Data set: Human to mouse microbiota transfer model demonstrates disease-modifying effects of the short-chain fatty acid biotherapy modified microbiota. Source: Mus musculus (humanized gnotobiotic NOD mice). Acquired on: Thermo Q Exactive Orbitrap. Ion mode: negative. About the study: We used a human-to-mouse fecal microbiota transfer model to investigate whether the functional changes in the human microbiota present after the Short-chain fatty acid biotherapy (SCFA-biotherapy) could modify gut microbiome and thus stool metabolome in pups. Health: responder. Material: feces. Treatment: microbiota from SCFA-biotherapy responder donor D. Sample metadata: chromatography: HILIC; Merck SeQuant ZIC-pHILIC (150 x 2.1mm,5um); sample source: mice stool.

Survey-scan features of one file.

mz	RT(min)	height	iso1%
316.103	8.04	4.0e5	-
357.082	8.04	3.9e5	-
212.033	8.05	2.6e6	-
189.045	8.05	8.5e5	-
311.104	8.05	7.2e5	-
226.108	8.05	6.1e5	-
282.029	8.05	6.0e5	-
403.123	8.05	5.7e5	-
611.238	8.05	5.1e5	-
436.124	8.05	4.6e5	-
140.072	8.05	3.5e5	-
359.207	8.05	3.1e5	-
144.045	8.07	2.7e6	-
288.156	8.07	8.4e5	-
193.017	8.07	8.3e5	-
247.028	8.07	6.5e5	-
231.077	8.07	6.2e5	-
174.097	8.07	6.0e5	-
116.050	8.07	5.8e5	-
177.040	8.07	5.1e5	-
113.036	8.07	4.5e5	-
96.970	8.07	4.1e5	-
246.111	8.07	4.1e5	-
351.156	8.08	6.0e5	-
229.091	8.08	5.7e5	-
351.181	8.08	5.5e5	-
218.075	8.08	5.1e5	-
298.070	8.08	4.9e5	-
403.090	8.08	4.7e5	-
266.090	8.08	4.5e5	-
293.115	8.08	4.4e5	-
380.135	8.08	4.3e5	-
218.093	8.08	3.8e5	-
207.051	8.08	3.6e5	-
190.033	8.10	2.5e6	18
230.076	8.10	2.0e6	-
190.065	8.10	1.3e6	-
139.004	8.10	1.2e6	-
305.614	8.10	1.1e6	-
152.986	8.10	9.0e5	-
199.072	8.10	8.1e5	-
804.444	8.10	5.0e5	-
150.056	8.10	4.4e5	-
204.033	8.10	3.6e5	-
637.308	8.10	3.4e5	-
85.029	8.10	3.2e5	-
190.080	8.11	1.3e6	-
131.037	8.11	7.5e5	-
326.088	8.11	7.1e5	-
205.035	8.11	5.7e5	-
293.151	8.11	5.7e5	-
353.135	8.11	5.2e5	-
287.125	8.11	5.2e5	-
375.156	8.11	5.1e5	-
195.066	8.11	4.4e5	-
297.061	8.11	4.0e5	-
247.072	8.11	3.4e5	-
371.097	8.11	3.4e5	-
116.934	8.11	3.2e5	-
164.035	8.11	2.9e5	-
209.012	8.13	2.9e6	-
175.025	8.13	2.4e6	-
111.020	8.13	1.4e6	-
333.028	8.13	6.5e5	-
633.293	8.13	6.3e5	-
676.391	8.13	5.6e5	-
339.120	8.13	4.8e5	-
278.103	8.13	4.0e5	-
220.062	8.13	3.9e5	-
276.087	8.13	3.7e5	-
297.119	8.13	3.2e5	-
210.088	8.15	2.0e6	-
610.236	8.15	1.3e6	-
162.056	8.15	1.1e6	-
363.572	8.15	7.3e5	-
267.135	8.15	7.2e5	-
257.114	8.15	6.8e5	-
302.034	8.15	4.5e5	-
367.151	8.15	3.9e5	-
205.062	8.15	3.3e5	-
243.070	8.15	3.2e5	-
206.013	8.16	2.7e6	-
237.099	8.16	2.0e6	-
245.012	8.16	8.6e5	-
211.098	8.16	8.2e5	-
168.030	8.16	7.6e5	-
321.145	8.16	6.0e5	-
310.129	8.16	5.4e5	-
728.150	8.16	4.6e5	-
267.098	8.16	4.3e5	-
186.060	8.16	4.0e5	-
215.075	8.16	3.9e5	-
176.002	8.16	3.3e5	-
298.129	8.16	3.2e5	-
331.083	8.16	2.9e5	-
273.098	8.18	1.9e6	-
614.391	8.18	1.3e6	-
258.062	8.18	1.0e6	-
237.124	8.18	8.7e5	-
283.264	8.18	8.5e5	-
